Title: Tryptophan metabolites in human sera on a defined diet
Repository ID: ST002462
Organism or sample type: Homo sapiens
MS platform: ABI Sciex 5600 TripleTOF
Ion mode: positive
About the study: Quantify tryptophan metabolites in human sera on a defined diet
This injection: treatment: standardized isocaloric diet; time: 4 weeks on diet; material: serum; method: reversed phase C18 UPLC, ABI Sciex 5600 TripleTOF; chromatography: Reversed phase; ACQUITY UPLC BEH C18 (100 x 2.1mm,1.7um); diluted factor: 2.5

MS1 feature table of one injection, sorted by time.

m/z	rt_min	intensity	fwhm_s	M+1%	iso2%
82.020	7.02	4.7e1	23	-	-
72.085	7.02	4.6e1	25	-	-
149.037	7.06	4.8e2	32	-	-
142.979	7.06	3.9e2	14	-	-
126.975	7.06	3.6e2	30	-	-
143.972	7.06	3.3e2	28	-	-
205.107	7.06	3.0e2	57	-	-
234.006	7.06	2.9e2	16	-	-
122.976	7.06	2.1e2	16	-	-
155.017	7.06	1.5e2	14	-	-
383.339	7.06	1.4e2	28	-	-
90.514	7.06	1.3e2	64	-	-
101.947	7.06	1.3e2	16	-	-
103.965	7.06	1.2e2	16	-	-
223.157	7.06	1.2e2	9	-	-
265.132	7.06	1.2e2	28	-	-
206.107	7.06	1.1e2	32	-	-
96.053	7.06	9.1e1	23	-	-
193.938	7.06	8.1e1	32	-	-
132.114	7.06	6.8e1	67	-	-
104.079	7.06	6.0e1	16	-	-
91.512	7.06	5.2e1	25	-	-
131.128	7.06	5.0e1	30	-	-
142.135	7.06	4.1e1	14	-	-
133.941	7.09	6.8e1	21	-	-
185.005	7.09	5.2e1	21	-	-
391.276	7.13	5.6e2	14	40	-
335.164	7.13	5.3e2	23	-	-
199.115	7.13	3.2e2	25	-	-
149.107	7.13	2.8e2	21	-	-
264.185	7.13	2.7e2	9	-	-
235.016	7.13	2.6e2	14	-	-
353.282	7.13	2.5e2	9	-	-
189.109	7.13	2.4e2	11	-	-
279.191	7.13	2.2e2	11	-	-
123.061	7.13	2.0e2	11	-	-
241.279	7.13	2.0e2	37	-	-
175.054	7.13	1.9e2	18	-	-
200.113	7.13	1.6e2	14	-	-
297.164	7.13	1.3e2	18	-	-
85.947	7.13	1.1e2	78	-	-
239.262	7.13	1.0e2	18	-	-
121.077	7.13	9.4e1	37	-	-
223.089	7.13	7.1e1	30	-	-
319.165	7.17	6.0e2	9	-	-
252.183	7.17	4.8e2	11	-	-
213.132	7.17	2.0e2	25	-	-
195.157	7.17	9.6e1	39	-	-
305.194	7.17	8.3e1	18	-	-
167.089	7.17	7.3e1	18	-	-
129.983	7.17	5.6e1	25	-	-
117.067	7.21	5.8e1	14	-	-
132.056	7.25	5.8e2	9	-	-
238.168	7.25	4.9e2	11	-	-
133.062	7.25	1.7e2	9	-	-
267.185	7.25	1.6e2	14	-	-
230.199	7.25	9.9e1	16	-	-
113.117	7.25	5.9e1	41	-	-
317.230	7.32	4.2e2	18	-	-
313.178	7.32	2.6e2	41	-	-
279.151	7.32	1.8e2	44	-	-
371.356	7.32	1.6e2	25	-	-
226.205	7.32	1.5e2	14	-	-
465.500	7.32	1.4e2	18	-	-
207.121	7.32	1.1e2	18	-	-
120.091	7.32	1.0e2	16	-	-
147.128	7.32	9.1e1	55	-	-
178.141	7.32	6.9e1	25	-	-
127.086	7.32	6.0e1	18	-	-
253.171	7.36	5.9e2	11	-	-
269.166	7.36	4.5e2	9	-	-
163.090	7.36	1.2e2	32	-	-
115.097	7.36	4.8e1	21	-	-
155.121	7.40	5.6e2	11	-	-
83.091	7.40	5.5e2	9	-	-
111.089	7.40	3.7e2	14	-	-
140.082	7.40	2.2e2	16	-	-
223.189	7.40	9.0e1	23	-	-
309.165	7.40	9.0e1	14	-	-
108.053	7.40	4.4e1	14	-	-
123.091	7.44	5.6e2	11	-	-
95.093	7.44	2.5e2	9	-	-
55.057	7.44	2.4e2	11	-	-
93.077	7.44	2.2e2	14	-	-
301.178	7.44	1.8e2	23	-	-
141.105	7.44	1.6e2	16	-	-
165.106	7.44	8.1e1	16	-	-
213.170	7.44	6.6e1	37	-	-
200.094	7.44	5.1e1	30	-	-
104.079	7.44	4.4e1	11	-	-
277.133	7.48	6.3e2	7	-	-
289.090	7.48	5.8e2	14	-	-
435.307	7.48	3.9e2	16	-	-
351.194	7.48	2.8e2	16	-	-
221.176	7.48	1.9e2	25	-	-
291.086	7.48	1.8e2	9	-	-
239.117	7.48	1.7e2	28	-	-
132.076	7.48	1.5e2	16	-	-
210.133	7.48	1.2e2	16	-	-
205.143	7.48	1.2e2	23	-	-
126.065	7.48	1.1e2	23	-	-
134.085	7.48	1.0e2	9	-	-
323.182	7.48	8.1e1	21	-	-
98.068	7.48	5.3e1	30	-	-
278.227	7.52	6.1e2	9	-	-
351.265	7.52	4.5e2	14	-	-
83.055	7.52	4.4e2	9	-	-
311.267	7.52	3.8e2	14	-	-
179.125	7.52	2.7e2	11	-	-
268.181	7.52	2.6e2	14	-	-
69.999	7.52	1.7e2	23	-	-
70.996	7.52	7.3e1	23	-	-
225.137	7.55	5.8e2	14	-	-
128.962	7.55	3.8e2	14	-	-
293.170	7.55	3.7e2	16	-	-
110.971	7.55	1.7e2	14	-	-
167.933	7.55	1.6e2	12	-	-
137.073	7.55	1.6e2	21	-	-
135.128	7.55	1.4e2	18	-	-
182.098	7.55	1.3e2	12	-	-
110.018	7.55	1.3e2	46	-	-
156.120	7.55	1.1e2	14	-	-
105.079	7.55	1.0e2	23	-	-
171.096	7.55	9.6e1	12	-	-
90.953	7.55	9.4e1	25	-	-
109.074	7.55	9.0e1	23	-	-
99.957	7.55	8.9e1	18	-	-
168.155	7.55	8.8e1	12	-	-
132.016	7.55	8.5e1	25	-	-
172.009	7.55	8.0e1	60	-	-
123.127	7.59	6.7e2	9	-	-
151.125	7.59	6.5e2	9	-	-
133.113	7.59	5.6e2	9	-	-
139.125	7.59	5.4e2	9	-	-
81.076	7.59	4.1e2	12	-	-
91.061	7.59	2.8e2	18	-	-
85.072	7.59	2.8e2	9	-	-
371.145	7.59	1.7e2	69	-	-
223.155	7.59	1.5e2	28	-	-
153.069	7.59	7.4e1	37	-	-
138.068	7.59	4.6e1	32	-	-
152.087	7.63	2.5e2	18	-	-
111.126	7.63	5.7e1	18	-	-
187.115	7.67	6.3e2	9	-	-
211.156	7.67	4.1e2	21	-	-
123.090	7.67	2.7e2	11	-	-
257.198	7.67	1.5e2	21	-	-
198.170	7.78	3.8e2	16	-	-
278.203	7.78	2.3e2	7	-	-
185.134	7.78	2.3e2	9	-	-
183.096	7.78	1.8e2	28	-	-
275.918	7.78	8.4e1	18	-	-
223.931	7.78	6.0e1	18	-	-
170.133	7.82	4.8e2	9	-	-
361.261	7.82	4.1e2	21	-	-
239.153	7.82	2.5e2	11	-	-
236.194	7.82	2.5e2	21	-	-
210.133	7.82	2.1e2	9	-	-
339.278	7.82	2.0e2	14	-	-
253.170	7.82	1.7e2	41	-	-
199.154	7.82	1.5e2	21	-	-
359.241	7.82	1.1e2	11	-	-
211.192	7.82	6.1e1	21	-	-
479.339	7.86	2.5e2	18	-	-
172.150	7.90	5.4e2	9	-	-
391.330	7.90	4.0e2	21	-	-
271.184	7.90	3.7e2	11	-	-
120.092	7.90	2.4e2	14	-	-
371.356	7.90	1.7e2	16	-	-
269.167	7.90	1.3e2	18	-	-
191.125	7.90	1.2e2	28	-	-
219.123	7.90	8.9e1	9	-	-
239.263	7.90	8.7e1	21	-	-
255.260	7.90	5.6e1	25	-	-
223.192	7.90	4.6e1	21	-	-
352.352	7.94	4.0e2	25	-	-
236.964	7.94	3.0e2	34	-	-
393.341	7.94	2.9e2	14	-	-
221.140	7.94	2.7e2	23	-	-
250.205	7.94	2.7e2	18	-	-
305.192	7.94	2.2e2	21	-	-
384.343	7.94	2.1e2	41	-	-
367.343	7.94	2.0e2	18	-	-
181.104	7.94	1.9e2	9	-	-
353.358	7.94	1.7e2	18	-	-
383.339	7.94	1.7e2	23	-	-
369.396	7.94	1.6e2	30	-	-
235.193	7.94	1.5e2	32	-	-
239.186	7.94	1.4e2	21	-	-
220.204	7.94	1.3e2	55	-	-
285.165	7.94	1.1e2	18	-	-
268.131	7.94	1.0e2	7	-	-
115.948	7.94	1.0e2	21	-	-
109.074	7.94	9.2e1	25	-	-
126.067	7.94	7.5e1	14	-	-
259.181	7.98	3.4e2	11	-	-
97.973	7.98	3.3e2	23	-	-
229.166	7.98	3.0e2	14	-	-
228.220	7.98	1.3e2	18	-	-
145.061	7.98	1.2e2	32	-	-
